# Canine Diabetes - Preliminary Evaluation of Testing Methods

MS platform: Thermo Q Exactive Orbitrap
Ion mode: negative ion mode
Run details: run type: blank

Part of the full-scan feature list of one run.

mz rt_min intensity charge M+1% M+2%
110.036 0.07 1.4e5 - - -
216.854 0.07 1.3e5 - - -
222.797 0.07 1.0e5 - - -
149.994 0.07 9.0e4 - - -
100.933 0.07 8.6e4 - - -
161.857 0.07 8.2e4 - - -
119.908 0.07 5.1e4 - - -
123.902 0.07 1.5e5 - - -
183.835 0.07 1.1e5 - - -
150.067 0.07 1.0e5 - - -
95.025 0.07 9.1e4 - - -
140.986 0.07 6.5e4 - - -
189.870 0.07 1.0e5 - - -
138.891 0.07 9.4e4 - - -
130.875 0.07 9.4e4 - - -
194.924 0.07 9.2e4 - - -
134.915 0.07 9.0e4 - - -
232.879 0.07 8.9e4 - - -
197.902 0.07 8.8e4 - - -
148.919 0.07 8.8e4 - - -
259.816 0.07 8.7e4 - - -
154.974 0.07 8.1e4 - - -
312.856 0.07 7.7e4 - - -
169.875 0.07 7.5e4 - - -
203.936 0.07 7.1e4 - - -
141.935 0.07 6.7e4 - - -
292.800 0.07 6.2e4 - - -
176.904 0.07 5.7e4 - - -
111.031 0.07 4.3e4 - - -
150.983 0.07 3.5e4 - - -
225.897 0.07 3.3e4 - - -
196.894 0.08 1.5e5 - - -
179.936 0.08 1.2e5 - - -
186.866 0.08 1.2e5 - - -
141.031 0.08 1.1e5 - - -
125.036 0.08 1.1e5 - - -
221.903 0.08 9.9e4 - - -
135.907 0.08 8.1e4 - - -
123.020 0.08 7.2e4 - - -
154.928 0.08 6.4e4 - - -
250.884 0.08 6.3e4 - - -
193.894 0.08 5.8e4 - - -
302.827 0.08 4.8e4 - - -
196.885 0.08 3.9e4 - - -
222.841 0.08 3.5e4 - - -
119.025 0.08 3.4e4 - - -
378.846 0.08 2.8e4 - - -
186.892 0.08 2.2e4 - - -
231.919 0.08 1.0e5 - - -
112.004 0.08 9.8e4 - - -
173.926 0.08 9.2e4 - - -
157.025 0.08 7.0e4 - - -
169.025 0.08 6.2e4 - - -
111.020 0.08 5.7e4 - - -
334.843 0.08 5.6e4 - - -
153.031 0.08 4.9e4 - - -
142.014 0.08 4.5e4 - - -
176.936 0.08 4.2e4 - - -
72.008 0.08 3.4e4 - - -
155.991 0.08 3.3e4 - - -
78.958 0.08 3.2e4 - - -
96.033 0.08 2.1e4 - - -
171.910 0.08 7.2e4 - - -
229.916 0.08 5.8e4 - - -
227.900 0.08 5.5e4 - - -
103.920 0.08 3.9e4 - - -
322.798 0.08 3.5e4 - - -
412.793 0.08 3.1e4 - - -
246.871 0.08 2.8e4 - - -
292.858 0.08 2.7e4 - - -
324.900 0.08 2.6e4 - - -
135.902 0.08 2.4e4 - - -
142.876 0.08 2.4e4 - - -
238.839 0.08 2.2e4 - - -
214.861 0.09 8.4e4 - - -
140.939 0.09 7.9e4 - - -
141.912 0.09 2.3e4 - - -
91.998 0.09 3.3e4 - - -
244.001 0.09 3.0e4 - - -
115.051 0.09 2.2e4 - - -
466.813 0.10 4.5e4 - - -
99.020 0.10 7.9e4 - - -
148.944 0.10 7.0e4 - - -
252.907 0.10 4.1e4 - - -
126.904 0.10 3.3e4 - - -
236.842 0.10 2.8e4 - - -
290.861 0.10 8.5e4 - - -
74.961 0.10 2.6e4 - - -
208.917 0.11 8.0e4 - - -
86.024 0.11 4.0e4 - - -
82.029 0.11 2.1e4 - - -
162.911 0.11 2.4e4 - - -
206.879 0.11 2.3e4 - - -
210.914 0.11 2.1e4 - - -
182.987 0.11 3.4e4 - - -
143.915 0.11 2.6e4 - - -
230.908 0.12 5.0e4 - - -
149.009 0.12 3.2e4 - - -
233.905 0.12 4.7e4 - - -
93.028 0.12 3.3e4 - - -
